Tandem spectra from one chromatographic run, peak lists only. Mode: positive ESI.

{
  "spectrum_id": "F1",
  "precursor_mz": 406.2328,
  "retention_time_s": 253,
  "mz": [350.3849,97.0684,366.1729,299.8846,296.8763,147.1168,366.8893,223.0139,334.8609,155.0625,238.8914,281.0671,338.2860,177.1040],
  "intensity": [999,982,982,932,899,816,816,799,799,749,749,749,749,733]
}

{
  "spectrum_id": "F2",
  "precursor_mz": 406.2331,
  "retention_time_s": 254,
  "mz": [284.1322,386.4337,290.2269,382.8853,351.8732,203.1866,282.0158,393.8717,319.3653,177.1174,277.1073,326.2598,312.0977,155.0946],
  "intensity": [999,983,888,825,793,777,761,761,745,714,714,698,682,666]
}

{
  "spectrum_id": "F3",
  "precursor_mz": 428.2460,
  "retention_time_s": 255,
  "mz": [367.0413,266.9992,331.7972,325.4040,169.1199,187.9991,197.0764,326.0650,344.9624,232.0257,330.8806,337.9635,337.9306,386.3468],
  "intensity": [999,980,943,925,887,832,832,832,832,795,777,777,758,758]
}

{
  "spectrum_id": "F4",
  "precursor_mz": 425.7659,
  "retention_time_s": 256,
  "mz": [144.0738,388.4034,166.0897,292.9078,163.9828,232.9057,315.1919,423.1972,205.1571,383.8861,351.3649,388.8311,332.2070,364.9052],
  "intensity": [999,666,609,539,494,494,482,482,459,459,436,436,425,425]
}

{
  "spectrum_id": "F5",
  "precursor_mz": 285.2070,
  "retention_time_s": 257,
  "mz": [185.1192,184.1105,212.1428,240.1737,186.1201,198.1335,199.1286,241.1752,239.9291,200.9512,167.9082,226.1481,128.0342,216.0660],
  "intensity": [999,956,952,683,459,363,309,278,204,201,197,193,185,185]
}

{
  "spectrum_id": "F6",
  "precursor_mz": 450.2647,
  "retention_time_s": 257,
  "mz": [166.0898,374.9579,375.8834,412.8330,432.3856,272.9150,436.3179,331.0944,354.3898,140.1425,216.1303,448.2471,337.0020,213.1067],
  "intensity": [999,981,892,856,838,821,803,785,785,767,750,750,696,678]
}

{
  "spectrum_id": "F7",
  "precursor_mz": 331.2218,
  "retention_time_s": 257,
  "mz": [266.9830,219.0634,132.0400,165.1011,245.8848,252.1791,138.0533,271.1227,194.9086,239.9106,307.8885,329.1958,164.9119,252.9319],
  "intensity": [999,965,931,914,914,864,813,813,779,779,745,728,677,677]
}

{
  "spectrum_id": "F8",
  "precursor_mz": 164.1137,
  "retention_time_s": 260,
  "mz": [107.0734,106.9664,133.9799,126.9625,130.0626,108.0829,94.0644,116.9698,134.9424,105.0728],
  "intensity": [999,448,408,352,344,328,304,296,264,248]
}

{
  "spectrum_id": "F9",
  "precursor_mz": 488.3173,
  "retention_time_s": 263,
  "mz": [350.8764,374.2912,120.0854,355.8712,390.8195,428.8518,252.8400,384.8460,430.8224,175.0386,413.3102,249.0722,368.8816,307.2880],
  "intensity": [999,999,940,940,862,823,803,803,803,784,764,725,725,705]
}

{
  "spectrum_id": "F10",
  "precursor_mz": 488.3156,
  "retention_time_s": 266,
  "mz": [488.3085,413.2632,412.8291,470.2839,300.8330,368.8818,406.7894,403.8963,386.1398,397.8391,422.7964,396.8394,390.7805,471.2878],
  "intensity": [999,400,392,392,350,335,335,321,314,314,314,300,293,293]
}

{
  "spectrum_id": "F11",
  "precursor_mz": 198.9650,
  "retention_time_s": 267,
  "mz": [174.9725,140.9579,156.9587,134.9410,138.9518,158.9703,170.9705,108.9348,122.9443,120.9508,145.9530,91.0523,192.9868,166.0718],
  "intensity": [999,953,715,577,561,530,438,369,353,338,338,330,323,300]
}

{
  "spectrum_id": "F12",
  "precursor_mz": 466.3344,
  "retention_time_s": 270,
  "mz": [337.2511,319.2402,412.2809,158.0816,338.2568,227.1853,413.2874,209.1315,241.1936,463.2835,227.1407,199.1555,266.0699,364.8445],
  "intensity": [999,638,638,366,333,284,280,268,264,260,252,223,223,219]
}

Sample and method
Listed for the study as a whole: Acropora, Porites
Acquired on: maXis
Preparation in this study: Tissue discs extracted in 70% methanol/30% water; Bruker maXis qTOF, water-acetonitrile gradient with 0.1% formic acid, 0.5 ml/min, positive mode data-dependent MS/MS.
Extract: 70% methanol
Transect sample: E
Method: maXis qTOF positive mode
Material: coral or algae tissue disc
Setting: Flint island
Project: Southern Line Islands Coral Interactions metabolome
